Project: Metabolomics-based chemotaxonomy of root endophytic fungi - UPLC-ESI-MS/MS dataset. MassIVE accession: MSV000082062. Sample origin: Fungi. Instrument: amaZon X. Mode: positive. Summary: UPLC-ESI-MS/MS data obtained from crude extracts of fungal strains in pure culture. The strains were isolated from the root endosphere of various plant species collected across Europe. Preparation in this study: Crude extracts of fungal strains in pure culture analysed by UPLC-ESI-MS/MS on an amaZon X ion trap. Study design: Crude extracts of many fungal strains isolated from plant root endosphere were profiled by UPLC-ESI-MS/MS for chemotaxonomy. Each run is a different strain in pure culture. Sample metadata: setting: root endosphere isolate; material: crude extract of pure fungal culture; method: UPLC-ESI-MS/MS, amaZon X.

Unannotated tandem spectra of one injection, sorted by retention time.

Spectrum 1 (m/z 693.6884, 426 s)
Ion at 665.289, int. 100
Ion at 647.289, int. 46
Ion at 666.309, int. 41
Ion at 675.322, int. 35
Ion at 566.172, int. 24
Ion at 552.241, int. 21
Ion at 648.340, int. 20
Ion at 500.147, int. 17
Ion at 567.138, int. 12
Ion at 676.325, int. 11
Ion at 649.343, int. 9
Ion at 593.239, int. 9
Ion at 553.299, int. 9
Ion at 665.487, int. 8
Ion at 453.083, int. 8
Ion at 647.495, int. 8
Ion at 501.176, int. 6
Ion at 405.116, int. 6
Ion at 580.232, int. 6
Ion at 594.260, int. 6
Ion at 562.290, int. 6
Ion at 401.153, int. 6

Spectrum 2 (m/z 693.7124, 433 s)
Ion at 665.310, int. 100
Ion at 666.315, int. 37
Ion at 675.270, int. 32
Ion at 647.194, int. 29
Ion at 648.286, int. 28
Ion at 566.177, int. 27
Ion at 676.266, int. 21
Ion at 501.221, int. 13
Ion at 552.204, int. 11
Ion at 453.091, int. 11
Ion at 463.025, int. 10
Ion at 665.835, int. 10
Ion at 414.928, int. 8
Ion at 675.958, int. 8
Ion at 562.219, int. 7
Ion at 647.352, int. 7
Ion at 667.239, int. 7
Ion at 649.314, int. 7
Ion at 316.147, int. 6
Ion at 495.266, int. 5
Ion at 567.060, int. 5
Ion at 382.970, int. 5

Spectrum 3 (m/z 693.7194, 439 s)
Ion at 665.339, int. 100
Ion at 647.250, int. 49
Ion at 675.289, int. 43
Ion at 666.322, int. 36
Ion at 566.180, int. 21
Ion at 648.214, int. 21
Ion at 647.420, int. 17
Ion at 552.262, int. 16
Ion at 676.186, int. 16
Ion at 567.235, int. 14
Ion at 509.116, int. 13
Ion at 553.260, int. 11
Ion at 594.198, int. 9
Ion at 562.183, int. 9
Ion at 500.164, int. 8
Ion at 579.076, int. 7
Ion at 677.101, int. 7
Ion at 648.408, int. 7
Ion at 563.133, int. 6
Ion at 453.116, int. 6
Ion at 562.009, int. 6
Ion at 516.304, int. 6

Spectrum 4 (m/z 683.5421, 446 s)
Ion at 665.315, int. 100
Ion at 561.116, int. 45
Ion at 488.022, int. 45
Ion at 628.366, int. 43
Ion at 353.960, int. 36
Ion at 647.303, int. 35
Ion at 507.991, int. 34
Ion at 623.151, int. 25
Ion at 655.115, int. 24
Ion at 667.084, int. 21
Ion at 566.054, int. 18
Ion at 646.212, int. 15
Ion at 542.238, int. 12
Ion at 649.058, int. 11
Ion at 385.824, int. 2

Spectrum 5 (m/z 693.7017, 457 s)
Ion at 665.293, int. 100
Ion at 675.284, int. 43
Ion at 647.266, int. 39
Ion at 666.418, int. 23
Ion at 648.282, int. 16
Ion at 566.187, int. 15
Ion at 552.167, int. 13
Ion at 500.144, int. 11
Ion at 676.289, int. 10
Ion at 562.224, int. 10
Ion at 567.153, int. 7
Ion at 553.246, int. 6
Ion at 528.196, int. 5
Ion at 647.500, int. 5
Ion at 509.082, int. 5
Ion at 667.229, int. 4
Ion at 405.110, int. 4
Ion at 510.112, int. 4
Ion at 580.289, int. 4
Ion at 608.311, int. 4
Ion at 594.240, int. 4
Ion at 662.866, int. 3

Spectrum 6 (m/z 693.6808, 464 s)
Ion at 665.278, int. 100
Ion at 566.248, int. 35
Ion at 675.355, int. 30
Ion at 647.305, int. 28
Ion at 552.167, int. 21
Ion at 648.280, int. 18
Ion at 667.321, int. 17
Ion at 647.520, int. 17
Ion at 666.382, int. 15
Ion at 509.081, int. 13
Ion at 666.219, int. 13
Ion at 333.040, int. 12
Ion at 548.116, int. 10
Ion at 567.250, int. 9
Ion at 417.897, int. 9
Ion at 405.022, int. 8
Ion at 463.135, int. 8
Ion at 562.095, int. 8
Ion at 382.022, int. 8
Ion at 577.054, int. 7
Ion at 568.178, int. 7
Ion at 553.272, int. 7

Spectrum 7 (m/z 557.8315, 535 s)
Ion at 521.279, int. 100
Ion at 539.390, int. 74
Ion at 522.360, int. 42
Ion at 451.230, int. 30
Ion at 316.988, int. 25
Ion at 423.179, int. 25
Ion at 415.271, int. 24
Ion at 409.088, int. 22
Ion at 408.210, int. 22
Ion at 540.248, int. 20
Ion at 209.178, int. 19
Ion at 433.163, int. 18
Ion at 325.046, int. 18
Ion at 503.119, int. 17
Ion at 405.104, int. 17
Ion at 355.039, int. 16
Ion at 216.022, int. 16
Ion at 419.180, int. 15
Ion at 404.084, int. 15
Ion at 218.928, int. 15
Ion at 291.139, int. 15
Ion at 455.032, int. 15

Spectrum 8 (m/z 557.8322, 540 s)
Ion at 352.959, int. 100
Ion at 213.240, int. 73
Ion at 330.866, int. 52
Ion at 276.022, int. 51
Ion at 521.242, int. 35
Ion at 308.708, int. 28
Ion at 521.406, int. 5

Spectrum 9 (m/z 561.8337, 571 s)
Ion at 543.356, int. 100
Ion at 525.351, int. 91
Ion at 431.207, int. 73
Ion at 526.363, int. 46
Ion at 449.195, int. 40
Ion at 445.240, int. 37
Ion at 544.365, int. 34
Ion at 417.143, int. 32
Ion at 432.203, int. 28
Ion at 413.179, int. 23
Ion at 433.199, int. 22
Ion at 435.157, int. 20
Ion at 463.210, int. 17
Ion at 419.145, int. 15
Ion at 293.069, int. 14
Ion at 321.171, int. 14
Ion at 427.156, int. 14
Ion at 447.288, int. 13
Ion at 319.110, int. 13
Ion at 405.234, int. 13
Ion at 307.107, int. 11
Ion at 305.080, int. 10

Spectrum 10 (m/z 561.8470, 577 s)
Ion at 419.192, int. 100
Ion at 543.308, int. 97
Ion at 525.376, int. 89
Ion at 293.087, int. 67
Ion at 463.133, int. 67
Ion at 321.158, int. 61
Ion at 417.128, int. 57
Ion at 433.234, int. 55
Ion at 544.239, int. 50
Ion at 545.369, int. 50
Ion at 251.960, int. 47
Ion at 436.236, int. 42
Ion at 307.190, int. 42
Ion at 319.220, int. 42
Ion at 410.147, int. 37
Ion at 421.070, int. 36
Ion at 449.154, int. 36
Ion at 543.502, int. 32
Ion at 413.206, int. 29
Ion at 445.149, int. 29
Ion at 405.231, int. 29
Ion at 295.120, int. 26

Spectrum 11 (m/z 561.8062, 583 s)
Ion at 525.443, int. 100
Ion at 431.194, int. 77
Ion at 355.022, int. 74
Ion at 347.147, int. 55
Ion at 543.312, int. 52
Ion at 418.116, int. 46
Ion at 432.119, int. 40
Ion at 544.304, int. 37
Ion at 303.084, int. 33
Ion at 315.022, int. 32
Ion at 445.307, int. 31
Ion at 256.147, int. 31
Ion at 449.024, int. 28
Ion at 403.147, int. 22
Ion at 335.021, int. 18
Ion at 419.490, int. 17
Ion at 236.989, int. 14
Ion at 333.177, int. 14
Ion at 414.052, int. 13
Ion at 330.021, int. 9
Ion at 473.020, int. 9
Ion at 407.083, int. 9

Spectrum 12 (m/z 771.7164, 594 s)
Ion at 685.322, int. 100
Ion at 507.088, int. 49
Ion at 479.078, int. 28
Ion at 645.202, int. 25
Ion at 435.080, int. 22
Ion at 462.914, int. 21
Ion at 686.123, int. 17
Ion at 346.927, int. 15
Ion at 741.383, int. 14
Ion at 419.025, int. 14
Ion at 754.562, int. 14
Ion at 645.439, int. 13
Ion at 374.928, int. 13
Ion at 330.917, int. 12
Ion at 412.151, int. 12
Ion at 508.137, int. 12
Ion at 525.148, int. 12
Ion at 686.391, int. 12
Ion at 699.404, int. 12
Ion at 523.971, int. 10
Ion at 690.556, int. 10
Ion at 314.897, int. 10
